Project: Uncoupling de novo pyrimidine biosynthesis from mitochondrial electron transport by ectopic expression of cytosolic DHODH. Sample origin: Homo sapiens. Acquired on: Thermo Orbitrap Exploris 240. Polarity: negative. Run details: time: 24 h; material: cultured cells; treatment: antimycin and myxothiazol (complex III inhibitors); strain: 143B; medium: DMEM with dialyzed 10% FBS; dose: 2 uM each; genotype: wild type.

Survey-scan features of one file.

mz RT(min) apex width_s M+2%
93.001 16.74 1.7e5 18 -
122.968 16.74 1.7e5 7 -
234.936 16.76 2.5e5 41 -
438.848 16.76 1.5e5 10 -
143.071 16.77 1.2e5 6 -
157.123 16.79 2.2e5 19 -
281.161 16.79 1.6e5 14 -
82.030 16.82 1.9e5 28 -
281.249 16.84 2.0e5 27 -
256.918 16.84 1.7e5 31 -
84.009 16.84 1.2e5 5 -
196.939 16.85 1.8e6 4 -
216.925 16.85 1.8e5 25 -
166.994 16.85 1.6e5 9 -
410.858 16.85 1.2e5 9 -
526.884 16.88 7.4e5 20 -
274.882 16.88 5.2e5 22 -
724.831 16.88 2.9e5 30 -
101.024 16.88 2.7e5 51 -
234.923 16.88 2.5e5 31 -
570.836 16.88 2.0e5 31 -
276.911 16.88 1.2e5 7 -
156.946 16.90 1.4e6 23 -
372.902 16.90 1.4e6 84 -
548.866 16.90 9.5e5 19 -
199.170 16.90 4.5e5 6 -
249.885 16.90 2.1e5 8 -
96.960 16.90 1.5e5 9 -
78.959 16.93 2.7e5 5 -
86.025 16.95 1.7e5 21 -
74.994 16.95 1.4e5 14 -
214.937 16.96 5.3e5 79 -
61.000 16.96 4.4e5 6 -
768.794 16.96 2.3e5 13 -
658.829 16.96 1.4e5 16 -
185.155 16.96 1.1e5 13 -
230.914 16.98 2.5e5 32 -
91.022 16.99 6.5e5 60 -
372.890 16.99 2.6e5 53 -
394.871 16.99 2.4e5 55 -
184.961 16.99 1.7e5 29 -
294.915 17.01 1.2e5 10 -
746.813 17.02 2.3e5 26 -
196.939 17.04 1.9e6 16 -
78.959 17.04 3.8e5 11 -
102.064 17.04 1.1e5 8 -
614.812 17.07 2.9e5 16 -
129.056 17.07 1.9e5 56 -
60.987 17.09 5.2e5 7 -
253.217 17.09 2.6e5 18 -
212.913 17.10 1.6e5 9 -
89.043 17.10 1.5e5 8 -
128.997 17.10 1.3e5 7 -
270.907 17.10 1.3e5 7 -
109.041 17.12 3.8e5 12 -
60.998 17.12 3.8e5 8 -
97.041 17.12 1.3e5 8 -
83.025 17.13 5.7e5 6 -
61.000 17.13 5.0e5 5 -
131.071 17.13 1.4e5 12 -
60.986 17.15 6.6e5 7 -
410.849 17.15 2.2e5 23 -
416.853 17.15 1.5e5 8 -
163.062 17.18 2.8e5 50 -
105.056 17.21 1.5e5 10 -
61.006 17.21 1.3e5 28 -
294.915 17.21 1.3e5 7 -
156.946 17.23 1.1e6 22 -
112.986 17.23 3.4e5 34 -
237.134 17.23 2.4e5 14 -
254.929 17.23 1.6e5 8 -
74.993 17.23 1.2e5 8 -
74.025 17.27 2.5e5 42 -
85.030 17.27 2.0e5 11 -
269.249 17.27 1.3e5 6 -
60.996 17.29 7.2e5 7 -
61.000 17.29 4.4e5 6 -
60.990 17.32 5.4e5 14 -
60.986 17.34 6.2e5 8 -
98.967 17.34 2.2e5 97 -
184.961 17.34 2.2e5 11 -
241.217 17.34 1.8e5 53 -
83.025 17.35 6.1e5 7 -
106.041 17.35 5.5e5 7 -
61.001 17.35 2.8e5 15 -
196.939 17.37 1.6e6 14 -
140.978 17.40 1.4e5 8 -
94.993 17.43 1.3e5 6 -
256.918 17.43 9.8e4 5 -
614.812 17.45 1.7e5 10 -
162.960 17.46 3.6e5 13 -
297.243 17.46 2.4e5 17 -
89.043 17.46 1.2e5 9 -
102.056 17.48 1.6e5 20 -
87.045 17.49 1.5e5 19 -
257.240 17.51 2.1e5 55 -
276.911 17.51 1.2e5 9 -
84.009 17.52 1.9e5 11 -
410.849 17.54 1.4e5 10 -
94.993 17.56 2.0e5 7 -
230.914 17.56 1.7e5 7 -
185.118 17.56 1.3e5 8 -
237.134 17.57 2.3e5 12 -
87.009 17.59 2.2e5 24 -
255.237 17.59 1.9e5 18 -
235.121 17.60 3.7e5 22 -
221.155 17.60 2.3e5 24 -
394.871 17.62 1.6e5 19 -
241.217 17.66 1.5e5 7 -
61.000 17.68 6.8e5 15 -
94.993 17.68 1.3e5 7 -
89.043 17.70 1.8e5 7 -
205.160 17.70 1.6e5 7 -
87.045 17.70 1.4e5 8 -
116.929 17.71 1.8e6 5 -
194.906 17.71 1.3e6 6 -
228.932 17.71 7.8e5 5 -
100.986 17.71 6.8e5 5 -
140.978 17.71 3.1e5 7 -
188.939 17.71 2.7e5 8 -
224.166 17.71 2.0e5 7 -
96.970 17.77 5.5e5 57 -
226.864 17.77 4.5e5 18 -
129.056 17.77 2.3e5 54 -
60.986 17.79 5.2e5 9 -
184.961 17.79 2.0e5 40 -
196.939 17.81 1.3e6 9 -
166.054 17.81 6.7e5 48 -
84.009 17.81 2.2e5 13 -
166.957 17.81 9.3e4 10 -
185.118 17.82 1.4e5 7 -
438.848 17.84 3.1e5 10 -
90.971 17.84 1.9e5 24 -
156.946 17.85 5.8e5 16 -
157.123 17.85 2.0e5 11 -
85.030 17.85 1.2e5 10 -
297.244 17.87 1.8e5 18 -
196.939 17.91 1.3e6 8 -
87.009 17.91 2.6e5 9 -
299.026 17.91 1.3e5 8 -
237.134 17.95 2.2e5 8 -
226.862 17.96 5.2e5 28 -
253.217 17.98 2.4e5 16 -
131.071 17.98 2.1e5 8 -
257.240 17.98 2.0e5 14 -
94.993 17.99 1.6e5 16 -
206.047 17.99 1.2e5 8 -
165.041 18.01 1.4e5 8 -
316.898 18.02 1.8e5 11 -
205.160 18.04 5.5e5 18 -
224.165 18.04 2.5e5 14 -
194.906 18.06 3.9e5 11 -
171.103 18.06 2.2e5 26 -
293.176 18.06 2.2e5 26 -
98.967 18.06 2.1e5 29 -
281.161 18.06 1.6e5 10 -
61.000 18.07 6.0e5 8 -
221.155 18.07 1.7e5 5 -
116.929 18.12 1.1e6 4 -
204.913 18.12 1.8e5 20 -
350.920 18.14 1.7e5 9 -
146.966 18.14 9.9e4 7 -
185.118 18.17 1.8e5 10 -
157.123 18.18 2.3e5 19 -
268.924 18.18 2.1e5 13 -
222.915 18.18 1.5e5 4 -
166.994 18.18 1.2e5 9 -
196.939 18.20 7.1e5 10 -
174.957 18.21 1.7e6 23 -
84.009 18.21 2.1e5 21 -
117.019 18.23 2.2e5 23 -
60.991 18.25 8.0e5 13 -
241.217 18.31 2.3e5 14 -
237.134 18.31 1.5e5 9 -
222.915 18.32 1.0e5 9 -
162.960 18.34 4.9e5 27 -
146.966 18.34 1.7e5 7 -
196.939 18.36 7.6e5 13 -
206.950 18.36 2.3e5 24 -
255.237 18.36 2.0e5 16 -
128.997 18.36 1.8e5 48 -
269.212 18.37 4.0e5 59 -
257.240 18.42 2.6e5 16 -
162.960 18.44 4.4e5 6 -
224.166 18.45 2.1e5 36 -
115.040 18.45 1.8e5 13 -
185.118 18.45 1.6e5 10 -
184.968 18.49 2.3e5 17 -
90.971 18.49 1.6e5 10 -
162.960 18.52 4.6e5 7 -
253.217 18.53 2.4e5 23 -
224.916 18.55 2.2e5 32 -
87.045 18.55 1.8e5 16 -
312.011 18.55 1.5e5 7 -
268.924 18.58 2.5e5 23 -
196.939 18.63 6.0e5 8 -
165.041 18.66 1.7e5 18 -
312.914 18.68 2.2e5 13 -
256.236 18.69 2.3e6 498 -
122.968 18.71 4.3e5 53 -
